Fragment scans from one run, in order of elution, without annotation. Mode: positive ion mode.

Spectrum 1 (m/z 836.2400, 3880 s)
TOP [above 60% of base peak]:
357.1259
HIGH [25-60%]:
355.1179, 356.1241, 358.1306, 359.0898, 776.7455, 777.7360
MID [5-25%]:
281.0457, 282.0603, 283.0638, 431.1257, 505.2233, 507.2159, 819.1888

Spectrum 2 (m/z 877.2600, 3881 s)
TOP [above 60% of base peak]:
184.0901, 735.8718, 858.8884, 859.9135
HIGH [25-60%]:
694.7181, 736.7773, 816.8691, 817.9080, 818.8357, 833.8329
MID [5-25%]:
789.8030, 827.8979, 834.8245, 845.8634

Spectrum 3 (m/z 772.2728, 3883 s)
TOP [above 60% of base peak]:
184.0730, 221.0839, 225.0425, 239.0944
HIGH [25-60%]:
149.0447, 281.0507, 295.1026, 299.0613
MID [5-25%]:
167.0552, 313.1133, 355.0695, 369.1211
LOW [below 5%]:
207.0318, 227.0215

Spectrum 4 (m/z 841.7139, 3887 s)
TOP [above 60% of base peak]:
184.0139
HIGH [25-60%]:
782.7971, 823.9604
MID [5-25%]:
656.6807, 781.8251, 783.8802, 794.7291
LOW [below 5%]:
700.7385, 752.9139, 756.8282, 764.7283, 806.0316, 823.1190, 825.0239

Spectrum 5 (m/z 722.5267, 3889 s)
TOP [above 60% of base peak]:
184.0728, 722.5273
HIGH [25-60%]:
133.0857, 595.3814
MID [5-25%]:
95.0851, 185.0762, 247.2052, 291.2303, 454.2174, 455.2229, 580.3654, 581.3655, 594.3743, 596.3853

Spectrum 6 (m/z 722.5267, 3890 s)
TOP [above 60% of base peak]:
705.6926
HIGH [25-60%]:
595.4971, 703.9222, 704.8500
MID [5-25%]:
184.0913, 580.5643, 581.5431, 594.5146, 596.5332, 662.8510, 663.6464, 664.7570, 686.9427, 687.8242

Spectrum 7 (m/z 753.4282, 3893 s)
TOP [above 60% of base peak]:
379.3821
HIGH [25-60%]:
361.3671, 735.9406, 736.5735
MID [5-25%]:
340.0116, 392.3141, 393.3009, 696.7134, 697.6908, 734.8481
LOW [below 5%]:
362.2668, 693.7101, 694.6660, 695.6831

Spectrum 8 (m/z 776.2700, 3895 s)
TOP [above 60% of base peak]:
184.0727
MID [5-25%]:
149.0444, 185.0762, 221.0834, 223.0795, 225.0420, 227.0384, 239.0938
LOW [below 5%]:
151.0412, 222.0841, 226.0423, 240.0949, 241.0904, 301.0577

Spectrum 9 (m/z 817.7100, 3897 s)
TOP [above 60% of base peak]:
184.0424
HIGH [25-60%]:
799.8801
MID [5-25%]:
185.0230, 186.0414, 676.8303

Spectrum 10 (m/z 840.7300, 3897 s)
TOP [above 60% of base peak]:
184.0727
HIGH [25-60%]:
657.6299, 781.6224
MID [5-25%]:
146.9811, 656.6226, 775.5392
LOW [below 5%]:
185.0764, 207.9974, 227.1989, 635.6541, 655.6218, 763.5002, 780.6149, 822.7990

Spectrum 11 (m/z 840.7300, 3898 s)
TOP [above 60% of base peak]:
781.7603
HIGH [25-60%]:
655.6919, 822.8925
MID [5-25%]:
184.1440, 657.7223, 763.6724, 780.7753, 782.8169, 793.7046
LOW [below 5%]:
660.7684, 699.8368, 752.8718, 822.1666, 823.8990

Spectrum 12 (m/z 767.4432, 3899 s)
TOP [above 60% of base peak]:
393.4568
HIGH [25-60%]:
626.7211, 711.7227, 749.8564, 750.5837
MID [5-25%]:
340.0433, 625.6606, 693.8032, 707.0724, 707.7241, 709.6185, 710.8955, 723.7147, 749.0012

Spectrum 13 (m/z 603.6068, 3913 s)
TOP [above 60% of base peak]:
95.0854, 109.1009, 123.1165, 137.1320, 252.2679, 603.6006
HIGH [25-60%]:
97.1010, 111.1166, 151.1477, 165.1633, 183.1374, 253.2710
MID [5-25%]:
121.1008, 179.1788

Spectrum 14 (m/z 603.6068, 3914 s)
TOP [above 60% of base peak]:
585.7328
MID [5-25%]:
351.3755, 365.4138, 393.4633, 407.4721, 421.4695, 435.5108, 449.5338, 463.5330, 477.5549, 491.5893, 519.6528, 533.6205, 567.6824

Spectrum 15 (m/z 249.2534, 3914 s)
TOP [above 60% of base peak]:
132.1379
HIGH [25-60%]:
118.1224

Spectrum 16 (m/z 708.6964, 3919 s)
TOP [above 60% of base peak]:
650.7402, 690.7377, 691.7599
HIGH [25-60%]:
409.3728, 632.7557, 652.6482, 663.6925, 673.8425
MID [5-25%]:
581.5563, 603.7898, 621.8586, 648.7207, 651.6653, 689.8110

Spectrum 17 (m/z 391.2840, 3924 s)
TOP [above 60% of base peak]:
148.9697, 279.1239
HIGH [25-60%]:
113.0628
MID [5-25%]:
71.0731, 166.9717, 260.9998, 373.3167

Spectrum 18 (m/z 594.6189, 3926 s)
TOP [above 60% of base peak]:
267.2673, 295.3177
HIGH [25-60%]:
239.2343, 323.3717, 576.7076
MID [5-25%]:
272.3099, 300.3434, 309.3643, 310.3568, 328.3834, 356.4118, 577.6701
LOW [below 5%]:
534.6718, 559.7228

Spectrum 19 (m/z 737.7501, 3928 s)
TOP [above 60% of base peak]:
702.7111, 719.6948
HIGH [25-60%]:
681.7057, 720.7281
MID [5-25%]:
413.2951, 649.6580, 674.7201, 677.5991, 679.7432, 692.6007, 701.7196, 705.6096, 721.6824, 729.1530

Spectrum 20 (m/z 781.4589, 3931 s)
TOP [above 60% of base peak]:
407.4614
HIGH [25-60%]:
389.4444, 764.3397
MID [5-25%]:
340.0110
LOW [below 5%]:
406.2484, 763.0786

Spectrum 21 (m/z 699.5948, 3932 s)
TOP [above 60% of base peak]:
429.3488
HIGH [25-60%]:
357.2887, 681.6872
MID [5-25%]:
375.2759
LOW [below 5%]:
269.2617, 385.3435, 447.4349, 680.8114

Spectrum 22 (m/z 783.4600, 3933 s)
TOP [above 60% of base peak]:
407.4912, 766.5671
HIGH [25-60%]:
723.6880, 724.6401, 765.8698
MID [5-25%]:
184.1169, 340.0109, 341.1447, 342.1017, 599.5942, 600.5946, 725.7467, 764.9139
LOW [below 5%]:
642.7733

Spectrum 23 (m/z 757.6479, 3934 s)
TOP [above 60% of base peak]:
739.8112
HIGH [25-60%]:
672.7310, 699.6862
MID [5-25%]:
503.2550, 505.3431, 616.7545, 644.7497, 645.6940, 697.7150, 698.6931, 721.7299, 738.8768, 740.7072
LOW [below 5%]:
683.6460

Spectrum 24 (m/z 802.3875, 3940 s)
TOP [above 60% of base peak]:
184.0176
HIGH [25-60%]:
661.7460, 783.8446, 784.8556
MID [5-25%]:
184.9889, 741.7808, 742.7701, 743.6750, 759.7192
LOW [below 5%]:
549.4436, 713.8269, 758.7313, 766.0258, 785.8467

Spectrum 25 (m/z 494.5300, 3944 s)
TOP [above 60% of base peak]:
439.2628
HIGH [25-60%]:
476.4284, 477.5114
MID [5-25%]:
383.2711, 434.3599, 436.4497, 458.4437, 459.4671
LOW [below 5%]:
197.1884, 325.2971, 435.4116, 451.7329, 464.4530, 478.3510

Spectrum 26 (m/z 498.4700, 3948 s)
TOP [above 60% of base peak]:
498.4655
LOW [below 5%]:
240.2683, 241.2715, 268.2995, 269.3027, 296.3307, 297.3341, 479.5372, 483.4380

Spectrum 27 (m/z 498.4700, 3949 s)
TOP [above 60% of base peak]:
479.6917, 480.6539
HIGH [25-60%]:
408.6842, 481.5706

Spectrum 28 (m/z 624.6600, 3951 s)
TOP [above 60% of base peak]:
300.3672, 606.7830
MID [5-25%]:
268.2847, 296.3589, 324.3947, 338.4165, 357.4024, 588.6971, 605.9716, 607.6150
LOW [below 5%]:
589.7560

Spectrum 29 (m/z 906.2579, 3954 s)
TOP [above 60% of base peak]:
355.0692, 359.0279
HIGH [25-60%]:
149.0446, 221.0838, 225.0424, 239.0943, 281.0506, 285.0091, 299.0612, 341.0172, 429.0880
MID [5-25%]:
167.0551, 400.9840, 415.0356

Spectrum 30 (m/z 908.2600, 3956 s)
TOP [above 60% of base peak]:
149.0445, 221.0837, 225.0423, 299.0611, 355.0691, 359.0277
HIGH [25-60%]:
239.0943, 281.0504, 285.0089, 341.0170, 356.0695, 357.0667, 360.0279, 361.0251

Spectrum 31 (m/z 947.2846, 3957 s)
TOP [above 60% of base peak]:
929.0310, 930.0338
HIGH [25-60%]:
886.7295, 912.0492
MID [5-25%]:
798.0012, 829.7666, 859.3420, 862.8833, 870.9000, 887.7961, 888.9482, 897.9513, 901.9916, 910.8065

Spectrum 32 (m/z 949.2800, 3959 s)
TOP [above 60% of base peak]:
931.0712, 932.0531
HIGH [25-60%]:
913.9774, 932.7797
MID [5-25%]:
853.1549, 863.9955, 864.8309, 873.0083, 889.0532, 889.9990, 890.8740, 891.8125, 903.9252, 913.2109

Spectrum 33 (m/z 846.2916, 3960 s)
TOP [above 60% of base peak]:
184.0730, 221.0838, 225.0424, 239.0943
HIGH [25-60%]:
149.0446, 281.0507, 295.1026, 299.0612
MID [5-25%]:
167.0551, 185.0766, 313.1128, 355.0692, 369.1208
LOW [below 5%]:
207.0316

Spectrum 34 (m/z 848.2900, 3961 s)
TOP [above 60% of base peak]:
149.0444, 221.0835, 225.0422, 239.0940
HIGH [25-60%]:
184.0728, 222.0838, 295.1020, 299.0609
MID [5-25%]:
167.0550, 223.0800, 226.0421, 227.0383, 281.0502, 301.0577

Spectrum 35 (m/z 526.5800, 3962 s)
TOP [above 60% of base peak]:
507.8495
MID [5-25%]:
508.7866

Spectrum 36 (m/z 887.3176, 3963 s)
TOP [above 60% of base peak]:
869.0314, 870.0269
HIGH [25-60%]:
827.0636, 827.9142
MID [5-25%]:
785.7400, 813.9015, 825.1536, 828.9899, 829.7878, 850.9525, 851.9406, 852.9602, 854.8917, 870.9419

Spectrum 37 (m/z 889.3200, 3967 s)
TOP [above 60% of base peak]:
871.0027, 871.9487
HIGH [25-60%]:
829.8979, 830.8416, 872.8899
MID [5-25%]:
602.8035, 757.8813, 762.8610, 801.8140, 828.8156, 832.0070, 845.3633, 853.0726, 853.9574

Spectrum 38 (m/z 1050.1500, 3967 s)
TOP [above 60% of base peak]:
525.5782
HIGH [25-60%]:
524.5750, 526.5818
LOW [below 5%]:
268.2994

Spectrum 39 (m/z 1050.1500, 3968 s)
TOP [above 60% of base peak]:
525.7160
HIGH [25-60%]:
524.7559, 526.6694
LOW [below 5%]:
527.3851

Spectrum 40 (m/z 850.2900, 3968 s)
TOP [above 60% of base peak]:
221.0691, 295.0697, 297.1114, 371.1252, 833.1558
HIGH [25-60%]:
184.0517, 222.0728, 223.0547, 296.1088, 369.1054, 370.1075, 372.1625, 790.8734, 831.9889

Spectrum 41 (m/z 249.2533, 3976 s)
TOP [above 60% of base peak]:
132.1379
HIGH [25-60%]:
118.1224

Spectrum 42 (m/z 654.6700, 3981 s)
TOP [above 60% of base peak]:
636.7651
HIGH [25-60%]:
598.5652, 635.8226, 637.6381
MID [5-25%]:
523.6484, 566.6517, 589.7505, 596.6724, 599.4958, 601.8033, 607.8495, 608.6984, 618.7881, 619.6979

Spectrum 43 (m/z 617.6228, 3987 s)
TOP [above 60% of base peak]:
599.6927
MID [5-25%]:
267.2812, 337.3135, 365.3571, 379.4549, 393.4077, 421.5147, 435.4978, 491.5715, 559.6253, 561.5929, 571.6607, 581.7104, 600.5637

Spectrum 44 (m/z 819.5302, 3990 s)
TOP [above 60% of base peak]:
445.5443
HIGH [25-60%]:
322.0326, 802.0347, 802.7047
MID [5-25%]:
184.0882, 185.1478, 462.9409, 759.8627, 760.8068, 801.0721
LOW [below 5%]:
464.3843, 634.8131, 773.1488, 787.9727

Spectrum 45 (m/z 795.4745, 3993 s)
TOP [above 60% of base peak]:
421.4500
HIGH [25-60%]:
739.6738, 777.9097
MID [5-25%]:
183.9908, 264.2376, 340.1092, 614.7787, 615.8224, 654.7133, 669.4855, 735.6704, 736.7982, 777.1428, 778.6029

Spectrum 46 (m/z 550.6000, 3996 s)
TOP [above 60% of base peak]:
294.3153, 296.3308, 532.5837
HIGH [25-60%]:
270.3156, 300.3257, 495.2655, 533.5843
MID [5-25%]:
298.3103

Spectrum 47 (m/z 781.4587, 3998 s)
TOP [above 60% of base peak]:
407.4144
HIGH [25-60%]:
389.4640, 764.2621
MID [5-25%]:
340.0211, 392.3242, 640.6907, 656.8696, 721.5360, 722.6459, 725.7434, 746.7589, 763.0317
LOW [below 5%]:
657.8524, 723.7833

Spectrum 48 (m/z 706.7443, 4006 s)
TOP [above 60% of base peak]:
688.8284, 689.8069
HIGH [25-60%]:
184.0158, 580.4763
MID [5-25%]:
565.6902, 579.5612, 581.5564, 646.8275, 648.7367, 660.7329, 670.7141, 671.7598, 688.0657
LOW [below 5%]:
651.0203

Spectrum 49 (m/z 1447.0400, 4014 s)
TOP [above 60% of base peak]:
1145.8708, 1429.3137
HIGH [25-60%]:
867.6577, 869.6726, 871.6603, 955.0642, 1161.4690, 1227.7448, 1284.3601, 1371.4812, 1389.4788, 1411.6013, 1413.3895, 1415.4255

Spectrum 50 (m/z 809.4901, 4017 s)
TOP [above 60% of base peak]:
435.5035
HIGH [25-60%]:
417.5052, 792.4606
MID [5-25%]:
340.0381
LOW [below 5%]:
749.7311, 750.6765, 791.2618

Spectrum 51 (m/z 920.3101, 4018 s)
TOP [above 60% of base peak]:
149.0445, 184.0728, 221.0837, 225.0423, 239.0942
HIGH [25-60%]:
281.0504, 295.1024, 299.0610
MID [5-25%]:
167.0550, 207.0313, 285.0091, 313.1131, 355.0691, 369.1211

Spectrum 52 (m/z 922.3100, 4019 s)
TOP [above 60% of base peak]:
149.0444, 184.0727, 221.0836, 225.0422, 239.0941
HIGH [25-60%]:
281.0501, 295.1021, 299.0610
MID [5-25%]:
167.0549, 222.0840, 226.0422, 227.0379, 300.0615, 301.0582

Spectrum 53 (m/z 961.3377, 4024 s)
TOP [above 60% of base peak]:
944.0009, 944.9279
HIGH [25-60%]:
925.9769
MID [5-25%]:
902.0493, 926.9648, 943.0651
LOW [below 5%]:
811.8895, 875.9783, 886.1149, 901.1755, 903.0042, 925.0065, 929.1343, 945.7235

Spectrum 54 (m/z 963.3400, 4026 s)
TOP [above 60% of base peak]:
291.2312
MID [5-25%]:
347.2589, 780.7216
LOW [below 5%]:
109.8739, 165.1275, 258.0211, 333.2790, 364.8136, 409.9400, 648.4720, 655.4965, 746.3701, 803.6426

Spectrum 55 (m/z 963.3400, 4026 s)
TOP [above 60% of base peak]:
655.6402, 946.0066
HIGH [25-60%]:
945.0336, 946.9763
MID [5-25%]:
291.2562, 347.3069, 780.9602, 902.9983, 904.0006, 904.9166, 905.8907, 928.0031, 929.0254
LOW [below 5%]:
927.2869

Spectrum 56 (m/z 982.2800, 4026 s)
TOP [above 60% of base peak]:
149.0445, 225.0423, 299.0610, 359.0275
HIGH [25-60%]:
167.0550, 221.0836, 239.0942, 281.0508, 285.0088, 360.0284, 361.0242
MID [5-25%]:
300.0623, 341.0168, 355.0688

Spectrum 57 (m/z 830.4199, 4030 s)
TOP [above 60% of base peak]:
184.0727
MID [5-25%]:
185.0765, 689.6419
LOW [below 5%]:
124.9992

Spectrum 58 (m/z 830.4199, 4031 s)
TOP [above 60% of base peak]:
689.7825
HIGH [25-60%]:
184.0535, 811.9423, 812.9084
MID [5-25%]:
577.5831, 770.3037, 771.4921, 813.8685
LOW [below 5%]:
578.5571, 756.9492, 772.5775, 774.8372, 787.8542, 793.8926

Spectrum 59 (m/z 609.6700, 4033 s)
TOP [above 60% of base peak]:
355.1527
MID [5-25%]:
371.1229, 590.8510, 591.7764, 592.6978
LOW [below 5%]:
221.1046, 267.1340, 281.1635, 415.1544, 577.2802, 593.3100

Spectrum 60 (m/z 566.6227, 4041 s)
TOP [above 60% of base peak]:
300.3659, 549.6488
HIGH [25-60%]:
548.6680
MID [5-25%]:
267.2856, 281.3466, 282.3501, 298.3346, 309.3463, 310.3553, 536.7628, 547.7835
LOW [below 5%]:
299.3414, 327.3686, 520.7816

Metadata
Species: Homo sapiens
Mass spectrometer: LTQ Orbitrap Velos
Material: primary lung fibroblasts
Method: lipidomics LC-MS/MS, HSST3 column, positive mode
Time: 0 h
Treatment: icMERS-CoV infection
Dataset: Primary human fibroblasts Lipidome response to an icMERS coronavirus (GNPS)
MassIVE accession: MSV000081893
